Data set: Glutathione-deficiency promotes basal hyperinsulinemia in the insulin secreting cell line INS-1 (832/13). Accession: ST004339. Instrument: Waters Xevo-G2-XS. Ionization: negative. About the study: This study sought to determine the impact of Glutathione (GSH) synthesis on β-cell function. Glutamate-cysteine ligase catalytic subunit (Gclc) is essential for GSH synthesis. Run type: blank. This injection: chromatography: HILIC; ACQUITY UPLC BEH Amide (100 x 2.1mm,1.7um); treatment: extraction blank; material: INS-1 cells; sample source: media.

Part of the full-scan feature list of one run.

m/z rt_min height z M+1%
307.157 0.52 3.5e4 - -
391.242 0.52 3.3e4 - -
361.180 0.52 2.1e4 - -
386.138 0.52 2.1e4 - -
191.106 0.52 1.9e4 - -
596.333 0.52 1.7e4 - -
164.034 0.52 1.6e4 - -
612.329 0.52 1.4e4 1 40
370.142 0.52 7.9e3 - -
444.205 0.52 7.7e3 - -
396.226 0.52 4.7e4 - -
293.047 0.52 4.0e4 - -
150.008 0.52 3.5e4 - -
434.264 0.52 2.1e4 - -
333.149 0.52 1.8e4 1 28
580.340 0.52 1.2e4 - -
617.352 0.52 1.1e4 - -
644.314 0.52 9.1e3 - -
316.162 0.52 7.8e3 - -
291.198 0.52 7.3e3 - -
363.160 0.54 3.3e4 - -
495.243 0.54 3.2e4 1 35
405.152 0.54 2.6e4 - -
406.160 0.54 2.4e4 - -
459.315 0.54 1.8e4 1 32
360.173 0.54 1.8e4 - -
451.449 0.54 1.4e4 - -
455.047 0.54 1.4e4 - -
530.248 0.54 1.0e4 - -
181.990 0.54 9.5e3 - -
395.243 0.54 9.3e3 - -
219.081 0.54 7.2e3 - -
574.449 0.54 5.5e3 - -
519.275 0.54 5.3e3 - -
411.227 0.54 4.9e3 - -
561.484 0.54 2.5e4 - -
729.531 0.54 2.1e4 - -
259.109 0.54 2.0e4 - -
270.077 0.54 1.9e4 - -
206.027 0.54 1.8e4 - -
